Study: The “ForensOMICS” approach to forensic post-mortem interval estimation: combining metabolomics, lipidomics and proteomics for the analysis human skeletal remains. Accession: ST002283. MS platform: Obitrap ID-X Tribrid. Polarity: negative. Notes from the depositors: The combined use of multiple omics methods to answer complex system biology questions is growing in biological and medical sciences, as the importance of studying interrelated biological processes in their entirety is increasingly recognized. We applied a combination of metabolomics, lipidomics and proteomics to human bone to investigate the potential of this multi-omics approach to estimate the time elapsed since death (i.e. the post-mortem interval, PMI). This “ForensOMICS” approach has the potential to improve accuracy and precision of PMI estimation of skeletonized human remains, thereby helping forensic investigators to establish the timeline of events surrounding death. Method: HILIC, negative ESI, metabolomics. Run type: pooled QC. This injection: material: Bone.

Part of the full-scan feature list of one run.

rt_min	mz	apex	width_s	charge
2.96	579.425	7.5e4	3	-
2.96	822.607	7.5e4	4	-
2.96	385.330	7.5e4	8	-
2.96	526.865	6.7e4	16	-
2.96	735.503	6.0e4	4	-
2.96	597.507	5.9e4	9	-
2.96	528.289	5.9e4	11	-
2.96	586.357	5.7e4	15	-
2.96	806.579	5.4e4	16	-
2.96	473.305	5.0e4	9	-
2.97	360.266	2.5e5	4	1
2.97	481.329	2.3e5	11	-
2.97	702.481	8.9e4	15	-
2.97	441.278	5.4e4	6	-
2.98	365.245	1.5e5	4	-
2.98	403.264	6.3e4	8	-
2.98	575.406	6.1e4	5	-
2.98	387.285	5.9e4	3	-
2.98	411.268	5.7e4	6	-
2.98	387.201	5.4e4	5	-
2.99	439.282	1.2e5	6	-
2.99	483.326	9.6e4	11	-
2.99	701.162	6.9e4	6	1
2.99	644.464	5.4e4	3	-
2.99	578.484	4.9e4	16	-
3.00	387.095	1.6e5	6	1
3.00	728.498	1.3e5	16	-
3.00	655.460	1.1e5	6	-
3.00	407.187	1.0e5	5	1
3.00	947.584	8.3e4	6	1
3.00	538.381	7.7e4	9	-
3.00	993.588	7.4e4	5	-
3.01	645.128	2.2e5	5	1
3.01	672.147	9.6e4	6	1
3.01	576.373	4.9e4	5	-
3.02	552.365	9.6e4	6	1
3.02	700.466	7.9e4	16	-
3.02	384.310	7.2e4	8	-
3.02	467.335	6.9e4	7	-
3.02	423.346	6.6e4	6	-
3.02	374.281	6.0e4	3	-
3.02	650.366	5.6e4	13	-
3.02	1010.579	4.9e4	4	1
3.02	682.484	4.7e4	5	-
3.03	537.377	2.5e5	5	-
3.03	391.260	1.1e5	9	1
3.03	983.561	7.1e4	6	1
3.03	724.464	4.7e4	15	-
3.04	505.424	1.7e5	7	1
3.04	549.450	1.2e5	17	1
3.04	528.397	7.3e4	8	-
3.04	649.371	5.9e4	5	-
3.04	602.389	5.7e4	7	-
3.05	693.490	5.2e4	12	-
3.06	370.273	6.5e4	6	-
3.07	527.393	1.7e5	9	-
3.07	451.352	4.8e4	5	-
3.07	369.084	4.7e4	24	-
3.08	667.530	1.6e5	4	1
3.08	369.172	1.5e5	9	-
3.08	453.393	1.4e5	7	1
3.08	416.282	1.2e5	15	1
3.08	571.434	1.1e5	12	1
3.08	791.564	9.6e4	11	-
3.08	419.351	8.1e4	5	1
3.08	633.340	6.9e4	15	-
3.08	635.485	6.2e4	13	-
3.08	429.264	5.8e4	5	-
3.09	635.408	9.3e4	5	1
3.09	375.273	8.6e4	6	-
3.09	530.368	7.1e4	20	-
3.09	674.493	5.6e4	6	1
3.09	929.574	5.2e4	6	1
3.10	693.545	6.5e4	5	1
3.10	532.300	6.1e4	6	-
3.10	582.878	4.7e4	11	2
3.12	495.367	7.0e4	8	-
3.12	473.332	6.8e4	6	-
3.12	997.574	5.6e4	6	1
3.12	792.568	4.7e4	11	-
3.14	805.173	2.2e5	6	1
3.14	655.419	8.2e4	5	1
3.14	967.566	7.7e4	5	1
3.14	465.338	6.6e4	9	1
3.14	994.585	6.5e4	4	1
3.14	401.289	6.2e4	8	-
3.14	873.606	5.8e4	12	-
3.14	873.143	5.7e4	5	-
3.14	435.346	5.0e4	6	-
3.14	452.372	4.9e4	5	-
3.14	822.163	4.8e4	5	-
3.15	977.596	7.8e4	5	1
3.15	701.162	6.6e4	5	-
3.15	395.187	4.7e4	6	-
3.16	493.334	1.0e5	5	1
3.16	898.161	7.9e4	5	1
3.16	507.440	7.6e4	7	1
3.16	437.268	6.5e4	4	-
3.17	369.299	1.7e5	5	1
3.17	459.346	1.0e5	7	1
3.18	671.450	1.5e5	6	1
3.18	590.445	9.7e4	5	-
3.18	559.344	9.0e4	15	-
3.18	531.407	7.6e4	6	1
3.18	622.503	7.6e4	6	1
3.18	705.453	5.8e4	10	1
3.19	370.273	1.9e5	6	1
3.19	451.341	5.7e4	7	-
3.19	385.294	5.2e4	5	-
3.20	466.328	6.3e4	5	-
3.20	673.447	5.0e4	6	-
3.20	726.384	4.9e4	13	-
3.21	485.315	2.0e5	6	1
3.21	772.374	5.4e4	14	-
3.22	537.320	1.3e5	7	1
3.22	997.554	7.5e4	5	1
3.22	1025.577	5.0e4	7	-
3.22	554.310	4.7e4	7	-
3.23	1024.576	5.6e4	7	1
3.25	697.465	1.2e5	6	1
3.25	473.315	8.3e4	4	1
3.25	467.408	8.0e4	9	1
3.25	579.425	5.3e4	5	-
3.25	821.470	5.1e4	6	-
3.25	412.121	5.1e4	11	-
3.25	1023.582	4.7e4	10	-
3.26	707.495	2.3e5	9	1
3.26	521.325	7.2e4	8	-
3.27	511.331	7.0e4	13	1
3.27	442.352	6.1e4	6	-
3.28	857.610	4.8e4	19	1
3.29	445.258	9.1e4	18	-
3.29	754.461	6.5e4	6	-
3.30	677.432	1.3e5	6	1
3.30	707.467	1.1e5	5	-
3.30	1187.958	9.9e4	5	1
3.30	1145.595	8.8e4	6	1
3.30	713.427	7.2e4	8	-
3.30	593.420	6.4e4	4	-
3.31	729.450	2.3e5	11	1
3.31	712.483	2.0e5	10	-
3.31	809.471	1.7e5	5	1
3.31	797.438	1.2e5	13	1
3.31	763.480	1.1e5	4	1
3.31	691.448	8.3e4	12	-
3.31	865.424	7.5e4	9	1
3.31	651.435	6.8e4	8	-
3.31	734.504	6.3e4	4	-
3.31	723.433	5.7e4	9	1
3.31	569.467	4.8e4	23	-
3.33	649.487	4.9e4	5	-
3.34	687.464	1.4e5	6	1
3.34	753.458	1.3e5	8	-
3.34	827.495	1.2e5	3	1
3.34	801.479	7.5e4	3	-
3.34	639.354	5.0e4	6	-
3.35	849.198	1.1e5	5	1
3.35	648.518	1.1e5	9	1
3.35	718.471	7.5e4	3	-
3.35	606.321	6.9e4	16	-
3.35	726.480	6.6e4	6	-
3.35	746.503	6.5e4	3	1
3.36	677.473	2.5e5	8	1
3.36	483.300	2.0e5	6	1
3.36	482.331	1.1e5	9	-
3.36	466.300	1.0e5	8	-
3.36	627.437	1.0e5	3	1
3.36	772.483	9.5e4	13	-
3.36	467.304	9.1e4	7	-
3.36	795.594	8.1e4	31	-
3.36	354.278	7.9e4	5	-
3.36	654.456	7.7e4	4	-
3.36	396.289	7.2e4	12	-
3.36	593.532	6.0e4	9	-
3.36	586.445	5.5e4	6	-
3.37	557.455	1.9e5	18	1
3.37	778.526	1.0e5	10	1
3.37	719.482	8.1e4	10	1
3.37	683.470	7.4e4	8	-
3.37	796.599	6.7e4	9	-
3.37	396.257	5.7e4	8	-
3.37	452.860	5.0e4	10	-
3.38	439.352	1.6e5	6	1
3.38	458.877	6.8e4	10	-
3.38	753.538	6.2e4	5	1
3.38	520.848	5.7e4	5	-
3.39	619.491	2.6e5	7	1
3.39	568.464	2.3e5	24	-
3.39	403.286	1.6e5	9	1
3.39	402.161	1.4e5	5	1
3.39	409.367	1.3e5	6	-
3.39	643.491	1.1e5	9	-
3.39	1033.599	1.1e5	12	1
3.39	730.437	1.0e5	11	1
3.39	636.483	9.5e4	4	-
3.39	600.373	8.2e4	10	-
3.39	503.406	7.6e4	5	1
3.39	423.346	7.1e4	3	-
3.39	526.865	6.6e4	9	-
3.39	710.487	6.5e4	3	-
3.39	693.493	5.8e4	9	-
3.39	512.176	4.9e4	8	-
3.39	733.521	4.8e4	9	-
3.39	807.557	4.6e4	4	-
3.40	659.399	2.5e5	11	1
3.40	617.476	2.4e5	6	1
3.40	419.351	2.2e5	4	1
3.40	447.346	2.2e5	5	1
3.40	569.334	2.1e5	6	1
3.40	381.335	2.0e5	7	1
3.40	378.916	1.9e5	12	-
3.40	523.435	1.9e5	19	-
3.40	547.434	1.9e5	8	1
3.40	592.295	1.9e5	5	1
3.40	691.534	1.8e5	5	1
3.40	379.278	1.8e5	5	-
3.40	381.193	1.8e5	5	-
3.40	579.461	1.7e5	7	1
3.40	763.642	1.7e5	4	1
3.40	620.454	1.7e5	5	1
3.40	712.508	1.6e5	9	-
3.40	518.349	1.6e5	8	-
3.40	520.908	1.4e5	9	-
3.40	959.773	1.4e5	3	1
3.40	729.622	1.4e5	5	1
3.40	468.313	1.4e5	5	-
3.40	405.302	1.4e5	6	-
3.40	925.750	1.2e5	10	1
3.40	602.443	1.1e5	5	-
3.40	839.621	1.1e5	8	1
3.40	835.590	1.0e5	9	-
3.40	740.602	9.7e4	5	1
3.40	497.315	9.6e4	5	-
3.40	686.489	9.4e4	7	-
3.40	455.248	9.2e4	6	-
3.40	675.502	9.2e4	5	1
3.40	527.287	8.7e4	7	-
3.40	397.087	8.3e4	6	-
3.40	643.530	7.4e4	4	-
3.40	683.420	7.4e4	11	-
3.40	477.156	7.0e4	5	-
3.40	863.622	6.9e4	6	-
3.40	519.320	6.9e4	4	-
3.40	1021.713	6.7e4	6	1
3.40	1073.854	6.6e4	6	1
3.40	805.620	6.6e4	9	-
3.40	531.344	6.5e4	12	-
3.40	987.614	6.5e4	3	-
3.40	1141.654	6.4e4	5	1
3.40	422.111	6.2e4	7	-
3.40	839.576	6.1e4	4	-
3.40	865.599	6.1e4	8	-
3.40	523.362	5.9e4	12	-
3.40	617.182	5.9e4	6	-
3.40	861.605	5.8e4	6	-
3.40	1047.632	5.7e4	6	1
3.40	469.127	5.6e4	10	-
3.40	401.269	5.6e4	5	-
3.40	572.342	5.5e4	4	-
3.40	521.337	5.2e4	3	-
3.40	451.175	5.1e4	5	-
3.40	773.485	5.1e4	11	-
3.40	431.191	5.0e4	8	-
3.40	390.901	4.9e4	8	-
3.40	517.471	4.9e4	5	-
3.40	435.346	4.8e4	7	-
3.40	493.320	4.7e4	3	-
3.41	439.282	1.3e5	8	-
3.41	541.372	1.3e5	6	-
3.41	457.388	1.0e5	5	-
3.41	495.415	8.2e4	6	-
3.41	807.594	8.1e4	21	1
3.41	697.523	7.8e4	6	1
3.41	549.195	7.6e4	6	-
3.41	384.873	5.7e4	11	-
3.41	497.419	5.6e4	9	-
3.41	474.156	5.2e4	3	-
3.41	681.454	5.2e4	5	-
3.41	618.351	5.1e4	13	-
3.41	510.319	5.0e4	4	-
3.41	733.487	4.8e4	11	-
3.42	641.104	2.4e5	6	1
3.42	452.921	2.3e5	10	-
3.42	727.497	2.2e5	16	-
3.42	433.294	2.1e5	10	1
3.42	641.552	1.9e5	5	1
3.42	755.490	1.2e5	4	1
3.42	725.479	1.0e5	8	-
3.42	390.890	9.4e4	8	-
3.42	494.358	9.3e4	11	-
3.42	555.334	8.8e4	4	1
3.42	831.596	6.6e4	41	-
3.42	375.255	6.3e4	4	-
3.42	735.501	6.0e4	6	-
3.42	559.304	5.8e4	9	-
3.42	993.657	5.7e4	5	1
3.42	903.689	5.6e4	14	1
3.42	685.169	5.1e4	6	-
3.42	755.638	5.1e4	6	-
3.42	682.457	4.8e4	5	-
3.43	685.486	2.4e5	7	-
3.43	368.245	2.0e5	8	-
3.43	723.466	1.9e5	6	1
3.43	509.315	8.8e4	6	-
3.43	686.512	6.2e4	4	-
3.43	415.232	6.1e4	4	-
3.43	355.283	5.4e4	7	-
3.43	441.279	4.9e4	7	-
3.43	644.494	4.7e4	11	-
3.43	577.412	2.0e5	6	1
3.43	706.492	9.4e4	6	-
3.43	603.438	7.3e4	9	-
3.43	427.352	7.1e4	6	-
3.43	505.355	7.0e4	4	-
3.43	438.287	5.6e4	13	-
3.43	509.455	5.3e4	6	-
3.43	584.430	4.8e4	3	-
3.46	481.328	2.6e5	9	-
3.46	409.203	2.5e5	6	1
3.46	675.458	1.3e5	5	1
3.46	499.354	1.1e5	6	1
3.46	395.264	1.0e5	11	-
3.46	483.326	1.0e5	9	-
3.46	738.499	8.2e4	9	1
3.46	581.476	7.6e4	5	-
3.46	411.268	6.5e4	10	-
3.46	389.300	6.1e4	4	-
3.46	558.362	5.4e4	13	-
3.47	362.281	2.6e5	4	1
3.47	509.383	2.4e5	6	1
3.47	435.382	1.8e5	8	1
3.47	369.157	1.3e5	250	-
3.47	495.367	1.2e5	11	1
3.47	744.487	1.2e5	4	1
3.47	781.505	1.1e5	9	1
3.47	585.431	1.1e5	8	-
3.47	849.606	1.0e5	20	1
3.47	717.469	8.9e4	6	-
3.47	681.492	8.8e4	10	1
3.47	524.438	7.7e4	12	-
3.47	718.471	7.4e4	5	-
3.47	663.503	6.5e4	4	-
3.47	469.318	6.1e4	8	-
3.47	635.447	6.0e4	16	-
3.47	676.390	5.7e4	7	-
3.47	765.548	5.0e4	15	1
3.47	715.452	4.7e4	9	-
3.47	1026.677	4.7e4	4	1
3.47	811.589	4.6e4	13	1
3.47	493.294	5.3e4	5	-
3.47	678.454	5.2e4	11	-
3.48	728.496	2.0e5	13	1
3.48	411.382	9.4e4	7	-
3.48	909.183	7.6e4	5	1
3.48	564.388	6.4e4	3	1
3.48	561.300	6.1e4	10	-
3.49	827.494	1.1e5	5	1
3.49	639.354	1.0e5	5	1
3.49	823.485	6.2e4	5	1
3.49	560.434	5.5e4	8	-
3.49	370.339	4.7e4	18	-
3.50	845.609	6.6e4	14	-
3.50	956.189	4.8e4	4	1
3.50	955.188	4.7e4	6	-
3.51	403.262	2.0e5	6	1
3.51	753.459	1.0e5	19	1
3.51	875.621	7.2e4	19	-
3.52	372.289	1.4e5	5	-
3.52	658.430	7.9e4	7	1
3.53	543.487	7.1e4	8	-
3.53	797.162	4.7e4	5	1
3.56	849.501	2.0e5	5	1
3.56	752.515	1.7e5	7	1
3.56	621.507	1.5e5	15	1
3.56	833.611	1.4e5	20	1
3.56	803.512	9.3e4	5	1
3.56	453.368	7.0e4	8	1
3.56	774.536	6.7e4	6	1
3.56	829.601	5.0e4	6	1
3.57	369.336	2.0e5	21	-
3.57	707.469	1.2e5	18	-
3.57	507.440	9.1e4	10	1
3.57	593.420	5.6e4	14	-
3.57	572.435	5.3e4	9	-
3.57	593.532	5.0e4	19	-
3.58	865.424	6.3e4	19	-
3.58	1021.597	4.9e4	6	1
3.59	596.487	1.6e5	20	1
3.59	495.219	1.0e5	7	1
3.59	466.243	7.3e4	6	-
3.59	444.222	7.3e4	5	-
3.59	763.462	6.2e4	2	-
3.60	729.451	1.8e5	18	1
3.60	713.427	5.9e4	10	-
3.60	798.442	5.4e4	13	-
3.60	975.710	5.0e4	5	-
3.61	859.626	8.2e4	11	1
3.61	645.468	6.2e4	13	1
3.61	855.616	5.7e4	8	-
3.64	809.611	6.0e4	18	-
